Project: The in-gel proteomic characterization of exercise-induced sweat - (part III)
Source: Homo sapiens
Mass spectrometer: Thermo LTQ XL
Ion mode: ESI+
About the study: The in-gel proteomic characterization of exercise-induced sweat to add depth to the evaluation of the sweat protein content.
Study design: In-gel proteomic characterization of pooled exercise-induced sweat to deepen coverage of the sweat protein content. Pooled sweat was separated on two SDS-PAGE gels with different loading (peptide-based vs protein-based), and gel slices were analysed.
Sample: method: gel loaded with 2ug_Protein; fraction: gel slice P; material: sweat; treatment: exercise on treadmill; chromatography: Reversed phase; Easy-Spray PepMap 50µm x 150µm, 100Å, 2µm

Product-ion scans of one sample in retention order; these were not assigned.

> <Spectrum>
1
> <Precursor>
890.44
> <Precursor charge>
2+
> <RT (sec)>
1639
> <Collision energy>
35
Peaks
[468.27 10],
[647.99 72],
[665.49 32],
[705.53 16],
[808.55 7],
[853.92 9],
[871.32 22],
[872.61 100],
[873.44 26],
[1097.62 9],
[1098.61 27],
[1115.59 13],
[1294.87 27],
[1488.81 10]
//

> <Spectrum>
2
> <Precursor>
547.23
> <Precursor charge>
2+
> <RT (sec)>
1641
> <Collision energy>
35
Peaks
[475.33 100],
[487.74 23],
[488.34 47],
[515.55 35],
[524.29 21],
[528.41 19],
[529.18 57],
[530.03 39],
[537.22 25],
[538.20 59],
[606.34 51],
[619.22 91],
[801.17 44],
[819.24 23]
//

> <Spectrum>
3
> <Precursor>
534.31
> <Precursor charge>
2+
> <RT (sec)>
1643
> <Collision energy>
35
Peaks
[288.28 2],
[319.33 3],
[387.29 4],
[426.50 2],
[469.92 3],
[500.38 6],
[515.74 4],
[516.52 10],
[525.53 100],
[637.51 8]
//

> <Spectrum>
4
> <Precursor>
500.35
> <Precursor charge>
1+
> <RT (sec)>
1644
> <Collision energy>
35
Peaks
[156.12 22],
[158.07 12],
[175.16 62],
[213.12 22],
[228.10 12],
[271.26 68],
[386.03 15],
[402.19 12],
[454.22 10],
[465.38 29],
[466.37 15],
[481.50 20],
[482.26 49],
[483.38 100]
//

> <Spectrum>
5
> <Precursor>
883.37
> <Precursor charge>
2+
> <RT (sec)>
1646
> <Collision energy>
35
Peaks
[580.27 28],
[637.37 92],
[749.07 25],
[757.65 25],
[765.51 78],
[766.71 100],
[865.31 65],
[866.12 36],
[912.64 49],
[999.67 27],
[1056.53 25],
[1113.59 29],
[1170.65 30],
[1284.66 27]
//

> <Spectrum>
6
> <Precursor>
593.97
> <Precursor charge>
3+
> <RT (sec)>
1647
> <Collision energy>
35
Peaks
[418.07 20],
[468.32 36],
[549.29 25],
[549.90 21],
[576.23 56],
[582.50 55],
[584.64 21],
[648.22 100],
[688.14 41],
[705.74 96],
[745.19 23],
[770.20 70],
[808.74 32],
[867.46 26]
//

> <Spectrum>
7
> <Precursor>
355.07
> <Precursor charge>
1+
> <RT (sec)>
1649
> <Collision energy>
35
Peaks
[267.07 100],
[269.06 2],
[284.87 14],
[336.19 2],
[337.06 9],
[338.04 2],
[339.17 5]
//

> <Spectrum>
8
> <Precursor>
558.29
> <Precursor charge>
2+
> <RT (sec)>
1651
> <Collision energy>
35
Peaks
[217.00 8],
[263.11 30],
[334.18 25],
[385.09 8],
[391.73 72],
[427.19 39],
[540.17 26],
[541.02 10],
[548.77 10],
[549.45 62],
[685.50 48],
[782.51 100],
[853.58 61],
[969.59 8]
//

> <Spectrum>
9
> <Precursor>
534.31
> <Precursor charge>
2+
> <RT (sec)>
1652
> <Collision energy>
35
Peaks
[288.26 2],
[319.31 3],
[387.27 4],
[417.21 3],
[426.43 3],
[470.00 4],
[500.43 6],
[507.76 3],
[516.39 12],
[525.41 100],
[526.06 16],
[550.37 2],
[637.50 10],
[750.65 2]
//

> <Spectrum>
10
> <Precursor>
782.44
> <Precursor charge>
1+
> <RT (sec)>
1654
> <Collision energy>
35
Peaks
[324.12 21],
[395.26 32],
[466.23 36],
[494.32 52],
[537.39 20],
[565.34 50],
[588.45 10],
[608.37 20],
[636.41 64],
[654.58 82],
[685.44 14],
[717.56 10],
[763.66 12],
[764.49 100]
//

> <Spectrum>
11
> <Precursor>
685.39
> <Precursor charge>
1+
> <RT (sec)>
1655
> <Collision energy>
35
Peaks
[289.15 22],
[298.21 54],
[369.30 38],
[397.31 36],
[440.29 57],
[450.22 23],
[459.34 84],
[468.23 56],
[511.25 30],
[521.35 26],
[539.28 100],
[557.30 27],
[649.38 36],
[667.37 62]
//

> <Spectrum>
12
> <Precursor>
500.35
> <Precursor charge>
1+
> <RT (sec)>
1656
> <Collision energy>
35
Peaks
[156.13 16],
[158.11 10],
[175.09 57],
[185.15 8],
[213.00 21],
[271.22 73],
[386.06 12],
[402.04 8],
[454.15 11],
[465.42 27],
[466.44 13],
[480.09 8],
[482.01 65],
[483.31 100]
//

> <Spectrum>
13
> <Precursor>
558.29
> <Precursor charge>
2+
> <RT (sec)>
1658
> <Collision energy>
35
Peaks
[217.07 9],
[263.05 31],
[334.04 22],
[385.21 7],
[391.77 72],
[427.29 43],
[539.64 15],
[540.49 24],
[548.88 27],
[549.53 47],
[685.46 46],
[782.55 100],
[853.57 47],
[969.46 8]
//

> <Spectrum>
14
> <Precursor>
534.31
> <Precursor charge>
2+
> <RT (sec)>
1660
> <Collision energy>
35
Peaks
[288.28 2],
[319.37 4],
[387.37 4],
[426.51 2],
[469.96 4],
[500.42 6],
[516.37 12],
[525.39 100],
[526.02 14],
[550.25 2],
[637.52 9]
//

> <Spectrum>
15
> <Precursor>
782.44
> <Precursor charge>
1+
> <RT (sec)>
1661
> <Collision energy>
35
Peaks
[324.14 21],
[395.22 26],
[459.49 9],
[466.33 29],
[494.27 50],
[537.35 18],
[547.28 10],
[565.40 52],
[588.41 9],
[608.35 21],
[636.49 60],
[654.49 70],
[685.47 13],
[764.48 100]
//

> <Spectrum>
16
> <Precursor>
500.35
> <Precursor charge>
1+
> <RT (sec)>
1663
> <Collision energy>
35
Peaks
[156.12 18],
[158.11 11],
[175.15 55],
[185.10 9],
[213.00 18],
[271.10 57],
[386.00 18],
[401.94 13],
[465.42 29],
[466.42 10],
[481.38 13],
[482.22 62],
[483.29 100],
[490.42 9]
//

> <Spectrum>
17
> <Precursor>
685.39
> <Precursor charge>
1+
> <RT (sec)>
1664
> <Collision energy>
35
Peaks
[289.19 28],
[298.13 66],
[369.26 44],
[397.24 33],
[440.21 73],
[450.19 31],
[459.51 68],
[468.31 60],
[511.47 30],
[539.30 100],
[557.39 23],
[649.42 40],
[666.68 29],
[667.40 84]
//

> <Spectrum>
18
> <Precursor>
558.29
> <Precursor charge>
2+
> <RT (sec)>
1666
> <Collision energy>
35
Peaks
[217.00 8],
[263.11 32],
[334.12 20],
[385.18 9],
[391.85 66],
[427.25 39],
[535.54 6],
[539.32 6],
[540.24 26],
[541.24 12],
[549.43 63],
[685.44 43],
[782.53 100],
[853.55 47]
//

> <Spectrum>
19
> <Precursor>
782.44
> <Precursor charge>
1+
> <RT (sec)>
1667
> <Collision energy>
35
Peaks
[324.09 21],
[395.17 31],
[459.29 9],
[466.30 31],
[494.29 67],
[537.40 23],
[565.34 54],
[588.40 10],
[608.40 22],
[636.40 72],
[654.42 90],
[685.56 16],
[763.56 25],
[764.51 100]
//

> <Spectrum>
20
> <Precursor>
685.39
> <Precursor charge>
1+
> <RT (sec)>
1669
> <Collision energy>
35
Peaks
[289.21 27],
[298.27 53],
[369.25 28],
[397.26 32],
[440.27 64],
[450.19 26],
[459.45 59],
[468.24 41],
[511.32 28],
[521.43 24],
[539.40 89],
[649.43 30],
[667.25 100],
[676.33 23]
//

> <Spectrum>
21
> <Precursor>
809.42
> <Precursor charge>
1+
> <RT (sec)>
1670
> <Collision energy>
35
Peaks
[353.07 2],
[389.11 3],
[393.22 3],
[417.18 10],
[500.08 4],
[564.18 9],
[599.17 2],
[745.54 100],
[773.18 2],
[789.54 5],
[790.88 6],
[791.65 6]
//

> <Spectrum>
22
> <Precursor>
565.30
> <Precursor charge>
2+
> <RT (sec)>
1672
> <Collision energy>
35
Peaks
[263.17 34],
[398.85 79],
[434.31 63],
[537.48 30],
[542.45 37],
[543.29 22],
[546.33 23],
[547.17 100],
[548.13 25],
[555.55 60],
[556.43 66],
[699.58 37],
[796.61 88],
[867.66 43]
//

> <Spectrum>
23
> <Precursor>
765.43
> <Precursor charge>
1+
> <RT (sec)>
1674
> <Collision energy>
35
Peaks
[260.04 39],
[373.19 84],
[393.23 53],
[471.27 32],
[492.11 27],
[506.25 58],
[520.10 100],
[574.22 31],
[591.31 29],
[619.24 45],
[660.39 27],
[746.55 37],
[747.39 58],
[748.45 25]
//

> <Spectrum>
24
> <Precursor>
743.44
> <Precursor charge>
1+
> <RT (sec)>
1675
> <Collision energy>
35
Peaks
[255.14 29],
[272.20 15],
[320.13 17],
[337.12 12],
[436.28 18],
[454.27 15],
[571.47 10],
[628.45 10],
[654.58 10],
[699.48 54],
[713.41 11],
[724.86 53],
[725.61 100],
[726.62 16]
//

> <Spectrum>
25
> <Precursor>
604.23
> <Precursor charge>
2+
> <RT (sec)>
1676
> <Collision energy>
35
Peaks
[187.18 10],
[214.97 8],
[473.27 8],
[488.24 8],
[490.03 8],
[559.98 7],
[568.16 10],
[584.22 9],
[585.33 23],
[586.15 47],
[587.26 21],
[594.41 21],
[595.30 57],
[993.41 100]
//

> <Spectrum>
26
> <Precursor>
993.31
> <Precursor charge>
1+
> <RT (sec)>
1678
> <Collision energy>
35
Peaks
[606.15 7],
[674.13 9],
[691.25 14],
[701.43 10],
[702.30 19],
[719.28 30],
[791.36 100],
[812.67 7],
[829.42 9],
[830.35 11],
[956.46 8],
[974.62 48],
[975.68 35],
[976.66 16]
//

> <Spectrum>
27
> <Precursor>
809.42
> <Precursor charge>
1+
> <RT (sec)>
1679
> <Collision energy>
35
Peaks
[389.04 2],
[393.28 3],
[417.24 13],
[500.08 4],
[564.32 8],
[599.27 3],
[695.02 3],
[745.46 100],
[773.16 3],
[788.84 2],
[789.53 9],
[790.69 10],
[791.57 8],
[792.48 3]
//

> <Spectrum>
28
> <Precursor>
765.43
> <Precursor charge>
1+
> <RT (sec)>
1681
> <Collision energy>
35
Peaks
[260.10 39],
[373.21 100],
[393.43 51],
[442.99 26],
[471.32 35],
[506.39 60],
[520.31 71],
[574.27 26],
[591.33 29],
[619.47 52],
[660.37 30],
[730.56 28],
[746.92 67],
[747.66 46]
//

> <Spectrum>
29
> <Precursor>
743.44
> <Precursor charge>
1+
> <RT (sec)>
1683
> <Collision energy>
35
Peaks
[255.16 20],
[272.26 11],
[320.16 17],
[337.18 9],
[436.19 12],
[454.29 10],
[507.89 10],
[629.02 8],
[699.48 40],
[707.57 8],
[713.54 12],
[724.43 18],
[725.50 100],
[726.53 15]
//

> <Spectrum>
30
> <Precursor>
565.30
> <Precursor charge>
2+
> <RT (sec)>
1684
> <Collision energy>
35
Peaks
[263.21 33],
[334.19 24],
[392.09 23],
[398.88 89],
[434.30 32],
[537.34 31],
[542.43 36],
[547.15 100],
[548.09 28],
[555.31 31],
[556.36 85],
[699.55 43],
[796.52 83],
[867.62 43]
//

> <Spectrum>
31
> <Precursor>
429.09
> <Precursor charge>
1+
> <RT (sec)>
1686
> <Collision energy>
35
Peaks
[318.86 5],
[341.03 100],
[357.58 3],
[358.59 10],
[368.10 5],
[369.23 2],
[385.21 2],
[393.05 2],
[410.19 10],
[411.04 11],
[419.62 7],
[420.55 3]
//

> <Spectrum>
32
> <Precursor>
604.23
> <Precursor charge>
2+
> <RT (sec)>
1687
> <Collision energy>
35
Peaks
[447.40 42],
[473.48 15],
[557.69 19],
[568.15 18],
[579.22 22],
[585.24 57],
[586.11 99],
[587.19 21],
[591.55 49],
[594.25 32],
[595.18 83],
[633.49 16],
[681.44 15],
[993.44 100]
//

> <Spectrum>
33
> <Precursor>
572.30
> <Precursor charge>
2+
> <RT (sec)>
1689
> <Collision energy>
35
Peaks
[217.09 9],
[263.06 30],
[289.23 11],
[334.08 22],
[385.15 8],
[405.83 90],
[441.38 46],
[554.21 23],
[562.50 8],
[563.40 46],
[713.48 46],
[810.52 100],
[837.42 9],
[881.62 50]
//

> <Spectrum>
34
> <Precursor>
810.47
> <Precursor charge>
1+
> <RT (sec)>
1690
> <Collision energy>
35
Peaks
[352.19 18],
[423.24 47],
[494.44 41],
[522.29 91],
[565.41 29],
[593.50 71],
[616.42 11],
[636.54 19],
[664.47 100],
[682.50 98],
[713.55 19],
[745.47 32],
[746.49 11],
[792.50 99]
//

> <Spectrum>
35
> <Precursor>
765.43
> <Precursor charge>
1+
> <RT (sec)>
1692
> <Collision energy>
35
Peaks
[240.08 31],
[260.10 34],
[373.10 100],
[387.32 45],
[393.36 75],
[415.29 28],
[433.21 35],
[471.21 31],
[506.31 73],
[520.32 80],
[619.35 39],
[660.45 43],
[746.76 39],
[747.64 51]
//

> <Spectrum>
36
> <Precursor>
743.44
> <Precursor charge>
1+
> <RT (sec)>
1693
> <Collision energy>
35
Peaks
[255.16 20],
[272.14 15],
[320.13 19],
[337.15 10],
[436.05 15],
[454.34 12],
[628.91 13],
[697.00 12],
[699.55 55],
[713.41 16],
[723.10 11],
[724.90 64],
[725.64 100],
[726.55 22]
//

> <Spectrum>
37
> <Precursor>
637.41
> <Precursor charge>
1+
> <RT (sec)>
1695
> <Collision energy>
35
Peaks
[251.14 56],
[332.22 80],
[350.24 44],
[402.08 18],
[463.31 41],
[577.31 26],
[593.34 59],
[594.38 19],
[602.41 42],
[608.46 11],
[618.27 14],
[619.30 96],
[620.48 100],
[628.01 22]
//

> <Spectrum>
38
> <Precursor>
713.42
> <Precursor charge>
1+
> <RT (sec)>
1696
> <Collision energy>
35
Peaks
[255.17 27],
[289.15 16],
[326.14 56],
[388.25 16],
[397.25 48],
[425.44 42],
[459.35 21],
[468.31 73],
[496.32 66],
[521.34 17],
[539.35 21],
[567.37 100],
[585.32 20],
[695.47 44]
//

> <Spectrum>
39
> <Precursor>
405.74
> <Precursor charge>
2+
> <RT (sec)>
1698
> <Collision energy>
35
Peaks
[129.07 6],
[147.02 7],
[357.43 100],
[387.13 8],
[388.09 10],
[459.36 7],
[522.31 8],
[593.46 12],
[616.42 13],
[664.43 27],
[665.55 8],
[682.46 9],
[713.42 51],
[714.53 16]
//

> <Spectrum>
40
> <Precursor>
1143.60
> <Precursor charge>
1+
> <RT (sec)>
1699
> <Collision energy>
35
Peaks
[423.23 5],
[494.44 7],
[522.48 7],
[593.43 13],
[664.41 13],
[669.59 8],
[735.46 9],
[738.34 9],
[810.55 34],
[855.33 9],
[881.50 100],
[926.55 7],
[997.57 9],
[1125.79 5]
//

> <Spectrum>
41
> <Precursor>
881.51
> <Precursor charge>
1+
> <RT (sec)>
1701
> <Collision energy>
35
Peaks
[352.23 12],
[423.29 23],
[494.42 22],
[522.52 24],
[565.51 20],
[592.97 10],
[593.58 55],
[636.43 16],
[664.54 73],
[707.52 13],
[713.51 24],
[735.55 100],
[810.52 11],
[863.56 27]
//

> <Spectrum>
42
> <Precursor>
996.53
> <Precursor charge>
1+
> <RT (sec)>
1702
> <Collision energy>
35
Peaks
[522.45 15],
[591.27 14],
[593.42 26],
[662.40 15],
[664.40 22],
[682.45 14],
[708.40 15],
[733.42 16],
[779.47 12],
[810.60 95],
[850.49 19],
[881.54 100],
[978.69 18],
[979.61 14]
//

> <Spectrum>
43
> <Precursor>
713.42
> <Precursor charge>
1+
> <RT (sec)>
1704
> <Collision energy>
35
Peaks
[255.15 30],
[289.24 17],
[326.14 59],
[388.32 17],
[397.37 42],
[425.17 59],
[450.25 21],
[459.33 22],
[468.27 83],
[496.27 71],
[539.35 25],
[567.29 100],
[585.43 19],
[695.36 62]
//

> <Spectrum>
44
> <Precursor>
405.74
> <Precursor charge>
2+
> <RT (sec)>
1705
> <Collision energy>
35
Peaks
[147.06 6],
[299.73 6],
[357.45 100],
[387.11 14],
[388.09 16],
[459.41 8],
[522.31 6],
[593.46 9],
[616.50 11],
[664.40 26],
[665.54 9],
[682.49 7],
[713.49 45],
[714.59 13]
//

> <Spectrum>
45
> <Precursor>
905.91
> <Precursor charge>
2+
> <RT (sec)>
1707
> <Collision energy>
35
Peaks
[631.45 54],
[632.49 12],
[706.43 16],
[775.40 16],
[793.49 44],
[794.52 10],
[887.50 34],
[888.30 100],
[1000.45 24],
[1018.44 14],
[1144.54 25],
[1145.53 9],
[1162.50 23],
[1163.63 9]
//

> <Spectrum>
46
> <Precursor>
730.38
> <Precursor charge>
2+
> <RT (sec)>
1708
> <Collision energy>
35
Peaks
[414.35 45],
[485.29 23],
[632.59 32],
[645.68 61],
[674.11 26],
[710.00 22],
[711.29 23],
[712.19 79],
[713.22 54],
[876.54 55],
[975.59 45],
[1046.58 84],
[1161.63 100],
[1162.67 31]
//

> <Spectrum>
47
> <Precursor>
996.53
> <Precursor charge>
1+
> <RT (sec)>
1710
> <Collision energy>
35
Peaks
[423.26 13],
[522.29 17],
[591.47 13],
[593.38 32],
[662.33 18],
[664.49 24],
[682.48 13],
[708.51 21],
[779.52 19],
[810.52 100],
[850.61 19],
[881.56 99],
[978.76 21],
[979.62 19]
//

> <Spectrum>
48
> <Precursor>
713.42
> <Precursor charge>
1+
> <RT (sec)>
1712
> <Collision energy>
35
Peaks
[255.26 33],
[289.26 23],
[326.22 69],
[397.25 50],
[424.74 23],
[425.44 55],
[459.37 31],
[468.37 87],
[496.34 76],
[521.25 22],
[539.52 24],
[567.47 100],
[585.38 23],
[695.53 67]
//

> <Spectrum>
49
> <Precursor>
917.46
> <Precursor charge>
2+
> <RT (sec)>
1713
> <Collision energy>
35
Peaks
[428.32 100],
[499.43 26],
[804.14 16],
[886.57 28],
[899.41 28],
[900.18 34],
[1088.75 20],
[1335.78 49],
[1336.87 18],
[1388.55 26],
[1389.60 51],
[1390.66 19],
[1406.60 88],
[1407.69 51]
//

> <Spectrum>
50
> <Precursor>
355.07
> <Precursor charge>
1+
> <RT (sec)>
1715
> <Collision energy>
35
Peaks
[240.18 2],
[266.97 100],
[280.15 2],
[284.42 3],
[285.03 12],
[311.18 2],
[314.23 3],
[326.21 3],
[327.27 3],
[336.37 4],
[337.16 17],
[338.33 4],
[339.22 4]
//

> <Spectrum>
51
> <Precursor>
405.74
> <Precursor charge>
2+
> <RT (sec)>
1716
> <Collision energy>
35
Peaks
[278.76 8],
[357.44 100],
[387.14 18],
[388.16 13],
[396.62 11],
[522.27 8],
[593.37 10],
[616.44 12],
[664.42 30],
[665.46 9],
[682.42 7],
[697.38 7],
[713.49 44],
[714.56 13]
//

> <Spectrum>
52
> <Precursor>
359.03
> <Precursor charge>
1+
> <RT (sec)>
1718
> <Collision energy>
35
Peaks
[201.11 50],
[211.15 5],
[229.01 100],
[229.99 6],
[244.98 25],
[271.12 5],
[294.01 5],
[312.14 7],
[329.89 14],
[335.24 5],
[340.10 51],
[341.11 14],
[344.14 7],
[349.31 7]
//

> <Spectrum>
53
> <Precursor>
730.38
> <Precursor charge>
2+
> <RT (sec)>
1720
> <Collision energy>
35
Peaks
[390.29 28],
[414.29 29],
[584.46 52],
[632.41 43],
[645.46 57],
[674.18 38],
[747.44 26],
[828.51 28],
[876.45 100],
[975.60 59],
[1046.66 64],
[1070.66 27],
[1161.66 77],
[1256.81 35]
//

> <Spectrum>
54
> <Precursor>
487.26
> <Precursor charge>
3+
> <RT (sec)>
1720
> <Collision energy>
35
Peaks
[278.78 48],
[357.23 25],
[390.27 46],
[414.82 47],
[457.30 31],
[471.25 34],
[519.36 100],
[584.38 46],
[632.47 25],
[674.01 33],
[713.43 21],
[747.45 60],
[828.43 23],
[876.49 20]
//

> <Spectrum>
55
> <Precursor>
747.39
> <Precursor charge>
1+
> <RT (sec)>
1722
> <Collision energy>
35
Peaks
[229.04 15],
[303.26 19],
[390.24 66],
[397.12 22],
[427.18 51],
[445.38 17],
[498.25 20],
[519.37 22],
[526.18 51],
[583.35 13],
[632.45 100],
[711.39 15],
[729.50 54],
[730.44 51]
//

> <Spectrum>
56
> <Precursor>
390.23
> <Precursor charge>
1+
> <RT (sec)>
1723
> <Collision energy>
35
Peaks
[129.05 24],
[130.14 4],
[141.12 3],
[147.13 7],
[159.05 5],
[169.04 4],
[186.15 40],
[187.09 11],
[204.06 100],
[303.21 4],
[337.27 17],
[354.24 4],
[355.21 6],
[372.21 7]
//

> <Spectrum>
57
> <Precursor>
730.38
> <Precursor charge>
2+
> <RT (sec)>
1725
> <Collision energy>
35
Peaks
[390.25 24],
[414.31 23],
[584.41 52],
[632.42 45],
[645.40 58],
[674.04 37],
[713.53 24],
[828.49 26],
[876.52 100],
[975.56 57],
[1046.66 61],
[1070.56 27],
[1161.70 74],
[1256.77 30]
//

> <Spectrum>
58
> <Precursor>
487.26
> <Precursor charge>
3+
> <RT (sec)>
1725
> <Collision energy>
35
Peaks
[278.71 42],
[357.38 24],
[390.30 53],
[414.69 45],
[457.48 39],
[471.25 33],
[519.37 100],
[584.42 49],
[632.45 28],
[674.10 39],
[713.45 24],
[747.45 58],
[828.54 20],
[876.48 23]
//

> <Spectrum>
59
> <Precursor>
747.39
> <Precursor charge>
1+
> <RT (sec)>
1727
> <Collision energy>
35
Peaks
[229.07 15],
[303.23 23],
[390.28 68],
[397.13 20],
[427.16 63],
[445.30 23],
[498.24 22],
[519.35 26],
[526.22 58],
[583.33 15],
[632.43 100],
[711.42 17],
[729.61 66],
[730.49 52]
//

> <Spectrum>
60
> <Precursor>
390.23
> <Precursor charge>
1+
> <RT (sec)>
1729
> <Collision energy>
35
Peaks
[129.07 24],
[130.13 4],
[147.08 7],
[159.15 5],
[169.07 4],
[186.13 42],
[187.18 10],
[204.11 100],
[303.27 4],
[337.15 17],
[354.19 6],
[355.21 6],
[370.02 8],
[372.21 9]
//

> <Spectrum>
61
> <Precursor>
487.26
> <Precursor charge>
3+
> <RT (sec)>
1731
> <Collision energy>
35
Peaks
[278.75 54],
[357.17 27],
[390.25 57],
[414.88 54],
[457.45 32],
[471.43 43],
[519.31 100],
[584.44 52],
[632.44 26],
[674.14 48],
[713.41 26],
[747.44 60],
[828.42 26],
[876.52 22]
//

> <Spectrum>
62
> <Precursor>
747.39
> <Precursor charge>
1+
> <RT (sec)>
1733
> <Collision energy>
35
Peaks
[303.21 19],
[358.08 14],
[390.22 64],
[397.12 17],
[412.25 15],
[427.16 57],
[445.08 17],
[498.22 17],
[519.30 21],
[526.30 47],
[583.34 14],
[632.40 100],
[729.48 58],
[730.45 52]
//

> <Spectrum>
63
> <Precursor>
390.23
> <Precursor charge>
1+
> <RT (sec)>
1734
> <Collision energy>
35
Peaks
[129.09 25],
[130.12 4],
[147.13 7],
[159.07 5],
[168.94 6],
[186.11 42],
[187.10 10],
[204.14 100],
[303.25 4],
[337.21 18],
[354.32 6],
[355.37 5],
[370.02 12],
[372.08 16]
//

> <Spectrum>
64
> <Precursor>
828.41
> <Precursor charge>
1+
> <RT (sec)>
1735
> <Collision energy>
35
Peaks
[414.33 11],
[525.34 13],
[584.47 19],
[600.37 16],
[640.43 21],
[642.41 8],
[658.38 20],
[711.41 9],
[713.53 16],
[765.53 8],
[782.52 14],
[792.45 35],
[800.41 8],
[810.45 100]
//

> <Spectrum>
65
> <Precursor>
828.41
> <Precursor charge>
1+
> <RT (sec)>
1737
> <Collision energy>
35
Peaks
[414.32 11],
[525.42 11],
[584.44 19],
[600.38 19],
[640.34 23],
[658.39 21],
[693.32 11],
[695.47 9],
[711.45 12],
[713.57 17],
[782.61 11],
[792.37 36],
[800.60 9],
[810.46 100]
//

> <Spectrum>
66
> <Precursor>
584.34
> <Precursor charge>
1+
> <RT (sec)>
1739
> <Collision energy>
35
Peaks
[286.03 26],
[299.22 15],
[396.32 35],
[398.39 13],
[414.34 88],
[453.19 15],
[469.47 33],
[471.37 18],
[495.27 22],
[556.51 25],
[565.87 44],
[566.48 100],
[567.37 19],
[575.48 17]
//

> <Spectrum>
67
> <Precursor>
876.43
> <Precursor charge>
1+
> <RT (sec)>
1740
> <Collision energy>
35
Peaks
[390.27 13],
[413.21 5],
[469.10 3],
[519.31 3],
[526.19 4],
[556.38 3],
[632.51 39],
[637.24 4],
[655.32 8],
[673.38 4],
[747.59 4],
[840.71 4],
[857.59 6],
[858.50 100]
//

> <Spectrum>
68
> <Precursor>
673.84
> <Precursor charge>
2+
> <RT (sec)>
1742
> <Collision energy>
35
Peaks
[390.37 19],
[471.34 22],
[622.07 30],
[632.48 39],
[655.38 33],
[656.35 23],
[664.99 24],
[747.43 35],
[876.52 100],
[957.51 19],
[975.56 47],
[1046.58 45],
[1143.64 26],
[1161.60 69]
//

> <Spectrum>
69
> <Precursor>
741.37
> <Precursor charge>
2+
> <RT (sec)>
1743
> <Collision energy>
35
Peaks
[632.35 34],
[654.56 35],
[656.56 34],
[677.44 60],
[685.10 30],
[722.84 49],
[723.66 100],
[732.42 54],
[850.62 45],
[898.46 27],
[1068.69 41],
[1092.67 50],
[1183.69 47],
[1278.75 44]
//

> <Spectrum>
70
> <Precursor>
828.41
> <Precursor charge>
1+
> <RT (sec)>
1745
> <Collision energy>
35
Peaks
[414.40 11],
[525.28 11],
[584.42 26],
[600.38 14],
[640.35 21],
[658.44 17],
[693.44 10],
[711.38 12],
[713.53 21],
[782.43 15],
[792.49 30],
[800.53 10],
[809.71 16],
[810.46 100]
//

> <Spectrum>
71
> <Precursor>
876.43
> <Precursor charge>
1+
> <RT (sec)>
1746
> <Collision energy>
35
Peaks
[340.08 3],
[390.28 12],
[413.20 6],
[469.18 3],
[526.01 7],
[538.10 4],
[556.17 3],
[632.47 38],
[637.24 4],
[655.36 7],
[712.45 3],
[747.49 4],
[840.66 6],
[858.49 100]
//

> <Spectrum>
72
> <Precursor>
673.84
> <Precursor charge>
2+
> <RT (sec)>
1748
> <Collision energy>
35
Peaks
[471.23 21],
[621.89 23],
[632.47 31],
[655.25 31],
[656.16 21],
[715.40 18],
[747.47 34],
[876.47 100],
[877.59 15],
[957.55 17],
[975.58 44],
[1046.62 31],
[1143.57 28],
[1161.61 63]
//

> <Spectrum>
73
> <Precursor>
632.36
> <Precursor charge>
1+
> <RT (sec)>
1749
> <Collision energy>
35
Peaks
[204.12 25],
[243.02 13],
[303.25 20],
[312.19 22],
[330.26 10],
[355.16 9],
[383.15 18],
[390.25 100],
[411.19 31],
[468.26 10],
[596.51 12],
[597.47 11],
[613.58 16],
[614.39 52]
//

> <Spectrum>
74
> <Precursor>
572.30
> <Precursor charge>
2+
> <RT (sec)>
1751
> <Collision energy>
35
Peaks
[263.10 33],
[289.20 26],
[334.08 22],
[336.94 27],
[405.86 93],
[441.35 43],
[554.21 58],
[555.40 27],
[562.49 23],
[563.46 53],
[713.44 55],
[782.53 23],
[810.59 100],
[881.58 45]
//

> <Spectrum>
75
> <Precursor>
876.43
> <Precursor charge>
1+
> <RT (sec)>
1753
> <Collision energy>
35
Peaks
[303.27 3],
[390.27 13],
[413.18 6],
[469.10 4],
[526.42 6],
[556.18 3],
[632.42 41],
[637.21 5],
[655.33 7],
[673.35 4],
[747.39 4],
[840.47 7],
[857.93 19],
[858.54 100]
//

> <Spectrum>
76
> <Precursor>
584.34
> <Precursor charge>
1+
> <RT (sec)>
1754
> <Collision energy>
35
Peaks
[286.03 19],
[396.25 31],
[414.40 61],
[456.26 11],
[469.40 28],
[471.37 11],
[495.41 18],
[538.32 11],
[556.44 18],
[565.61 20],
[566.39 100],
[567.33 17],
[574.67 13],
[575.40 20]
//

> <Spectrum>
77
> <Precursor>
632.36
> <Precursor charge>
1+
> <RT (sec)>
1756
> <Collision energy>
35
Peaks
[204.14 18],
[243.09 14],
[303.20 13],
[312.19 20],
[330.31 12],
[383.21 20],
[390.34 100],
[411.13 22],
[468.30 8],
[596.45 12],
[597.45 9],
[613.62 23],
[614.39 56],
[622.62 12]
//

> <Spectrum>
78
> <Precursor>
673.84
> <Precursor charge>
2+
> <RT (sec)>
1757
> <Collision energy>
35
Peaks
[471.32 20],
[621.88 36],
[632.39 46],
[655.25 41],
[656.22 35],
[665.00 27],
[747.43 45],
[876.49 100],
[957.60 24],
[975.61 57],
[1046.69 44],
[1143.54 26],
[1161.72 71],
[1162.79 26]
//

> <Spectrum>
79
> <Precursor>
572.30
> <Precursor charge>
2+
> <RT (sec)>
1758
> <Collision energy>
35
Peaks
[263.04 37],
[289.14 20],
[334.02 22],
[336.93 35],
[405.82 82],
[441.31 47],
[554.11 77],
[555.30 32],
[562.70 32],
[563.48 48],
[713.41 47],
[782.58 20],
[810.56 100],
[881.53 47]
//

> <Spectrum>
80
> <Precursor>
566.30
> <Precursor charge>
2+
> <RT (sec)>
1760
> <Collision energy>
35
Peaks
[217.12 10],
[263.09 37],
[289.36 8],
[334.09 21],
[399.82 20],
[435.32 46],
[459.35 7],
[548.52 12],
[557.50 25],
[588.52 7],
[701.51 12],
[798.56 100],
[825.37 7],
[869.57 54]
//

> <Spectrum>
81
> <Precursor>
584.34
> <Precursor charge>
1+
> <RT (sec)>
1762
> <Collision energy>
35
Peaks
[286.14 12],
[299.14 11],
[396.40 25],
[414.27 60],
[453.30 10],
[469.34 26],
[495.27 14],
[538.24 13],
[556.51 21],
[565.68 25],
[566.46 100],
[567.67 10],
[574.51 10],
[575.56 18]
//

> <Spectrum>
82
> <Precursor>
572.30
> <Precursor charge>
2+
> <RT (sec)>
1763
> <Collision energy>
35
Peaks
[263.10 29],
[334.01 24],
[337.01 36],
[405.83 100],
[441.31 45],
[553.40 30],
[554.16 64],
[555.27 32],
[562.71 33],
[563.48 43],
[713.42 51],
[782.51 36],
[810.54 100],
[881.57 48]
//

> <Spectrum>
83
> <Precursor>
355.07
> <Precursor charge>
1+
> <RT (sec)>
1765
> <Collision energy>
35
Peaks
[267.03 100],
[284.25 3],
[284.99 14],
[326.09 3],
[327.18 2],
[336.29 4],
[337.15 13],
[338.17 3],
[339.09 4]
//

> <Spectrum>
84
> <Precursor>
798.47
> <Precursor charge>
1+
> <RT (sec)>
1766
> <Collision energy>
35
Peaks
[340.16 46],
[388.33 16],
[411.30 89],
[459.47 32],
[482.32 41],
[510.32 68],
[536.38 16],
[553.35 81],
[563.28 22],
[581.37 100],
[588.42 17],
[624.36 23],
[652.39 75],
[780.48 34]
//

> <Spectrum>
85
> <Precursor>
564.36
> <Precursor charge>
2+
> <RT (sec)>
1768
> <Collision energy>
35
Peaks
[246.16 11],
[385.34 11],
[458.38 28],
[555.45 8],
[556.18 21],
[670.43 74],
[671.52 18],
[769.48 74],
[770.54 22],
[882.60 100],
[883.62 34],
[953.70 12],
[981.70 77],
[982.72 34]
//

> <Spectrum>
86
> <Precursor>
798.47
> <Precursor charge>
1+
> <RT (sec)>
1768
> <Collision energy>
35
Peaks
[289.20 19],
[340.14 51],
[411.26 94],
[459.44 34],
[482.33 56],
[510.36 73],
[536.37 19],
[553.37 78],
[563.42 23],
[581.39 100],
[607.38 19],
[624.41 29],
[652.39 87],
[780.73 29]
//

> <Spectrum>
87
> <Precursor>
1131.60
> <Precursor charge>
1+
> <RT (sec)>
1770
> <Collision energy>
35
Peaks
[411.33 14],
[459.45 10],
[579.26 11],
[581.48 13],
[650.34 10],
[652.49 10],
[726.45 10],
[798.59 21],
[843.57 16],
[868.63 8],
[869.62 100],
[914.62 20],
[985.50 18],
[1113.54 10]
//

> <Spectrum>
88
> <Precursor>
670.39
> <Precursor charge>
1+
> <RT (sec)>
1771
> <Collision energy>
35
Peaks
[340.24 4],
[442.38 7],
[453.45 8],
[469.62 5],
[470.42 13],
[496.44 4],
[513.47 44],
[523.63 4],
[524.46 15],
[541.42 100],
[625.55 8],
[642.52 89],
[652.57 23],
[653.48 32]
//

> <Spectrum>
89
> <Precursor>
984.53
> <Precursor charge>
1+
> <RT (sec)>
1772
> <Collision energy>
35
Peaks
[411.36 29],
[579.22 33],
[581.53 22],
[597.41 26],
[650.35 44],
[696.51 29],
[767.51 41],
[798.56 38],
[838.49 46],
[869.59 100],
[884.64 30],
[955.74 80],
[966.63 25],
[967.68 30]
//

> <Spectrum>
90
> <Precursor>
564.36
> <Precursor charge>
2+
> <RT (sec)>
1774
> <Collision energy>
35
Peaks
[246.20 13],
[385.39 12],
[458.41 27],
[555.81 29],
[670.49 71],
[671.56 19],
[769.51 76],
[770.50 22],
[854.66 10],
[882.60 100],
[883.67 36],
[953.73 10],
[981.68 75],
[982.71 30]
//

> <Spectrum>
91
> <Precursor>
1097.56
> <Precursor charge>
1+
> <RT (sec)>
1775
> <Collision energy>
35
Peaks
[324.13 12],
[395.20 36],
[459.40 10],
[466.37 18],
[494.39 45],
[537.44 6],
[565.34 40],
[636.47 23],
[654.51 10],
[710.48 10],
[764.52 15],
[782.55 100],
[809.30 19],
[880.33 8]
//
